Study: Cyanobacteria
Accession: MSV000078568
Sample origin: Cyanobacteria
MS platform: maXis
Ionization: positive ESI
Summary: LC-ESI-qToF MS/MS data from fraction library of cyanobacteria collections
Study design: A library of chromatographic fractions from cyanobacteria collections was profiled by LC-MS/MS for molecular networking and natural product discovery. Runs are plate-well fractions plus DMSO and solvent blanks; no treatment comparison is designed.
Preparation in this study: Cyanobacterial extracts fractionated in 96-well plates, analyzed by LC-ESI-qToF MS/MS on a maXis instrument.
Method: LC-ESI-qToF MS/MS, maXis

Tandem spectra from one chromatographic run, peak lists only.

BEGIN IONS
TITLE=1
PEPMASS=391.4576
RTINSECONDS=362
112.074 999
140.105 194
222.156 101
234.147 147
252.193 254
267.151 96
327.690 96
332.146 90
361.234 121
375.252 95
END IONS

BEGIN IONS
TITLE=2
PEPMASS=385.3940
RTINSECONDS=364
157.107 937
203.137 999
209.130 765
259.143 780
261.100 796
263.183 890
267.099 812
303.242 921
309.251 812
336.688 874
END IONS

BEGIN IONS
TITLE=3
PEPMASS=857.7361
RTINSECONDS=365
281.097 803
309.127 586
381.180 796
385.148 691
410.183 594
467.191 594
491.306 873
581.253 999
657.278 964
667.291 622
END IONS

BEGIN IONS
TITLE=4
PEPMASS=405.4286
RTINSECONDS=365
143.084 300
145.096 329
173.130 306
214.163 306
242.127 329
259.127 318
315.161 346
341.176 462
359.186 999
403.247 473
END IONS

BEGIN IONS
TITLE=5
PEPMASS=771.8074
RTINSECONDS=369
159.085 767
167.065 595
221.133 595
329.177 646
387.241 999
395.184 747
422.205 636
427.208 736
466.232 605
491.323 918
END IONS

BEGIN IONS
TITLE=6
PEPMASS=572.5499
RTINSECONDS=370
85.074 472
254.154 453
275.139 481
313.153 546
349.111 472
383.110 999
494.711 453
495.171 462
513.217 490
560.294 537
END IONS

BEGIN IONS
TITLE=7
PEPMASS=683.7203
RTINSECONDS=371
109.999 787
133.073 817
167.108 802
191.069 756
207.135 787
242.192 756
369.144 802
517.314 772
597.323 756
598.238 999
END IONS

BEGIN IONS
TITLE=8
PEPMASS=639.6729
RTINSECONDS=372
129.057 766
139.002 670
208.141 670
315.178 999
332.109 848
341.218 657
353.228 725
428.233 670
504.218 739
591.845 684
END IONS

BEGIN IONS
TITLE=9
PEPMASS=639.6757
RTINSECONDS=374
151.080 536
215.090 568
227.120 536
250.130 589
301.132 599
321.144 525
327.149 999
529.274 557
553.303 536
572.295 610
END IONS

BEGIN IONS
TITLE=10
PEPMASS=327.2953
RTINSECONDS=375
135.116 999
145.096 776
153.074 939
154.066 776
159.073 805
217.200 760
241.194 745
272.122 835
296.231 910
313.152 776
END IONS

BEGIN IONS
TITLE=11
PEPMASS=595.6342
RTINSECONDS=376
128.952 738
134.098 953
155.068 968
191.065 707
197.047 784
262.154 907
381.706 937
409.256 707
537.849 999
547.207 754
END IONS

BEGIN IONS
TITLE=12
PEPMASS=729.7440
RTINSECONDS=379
161.092 256
177.090 278
219.100 275
223.136 234
273.146 999
274.152 582
365.199 236
382.211 887
727.390 326
727.459 554
END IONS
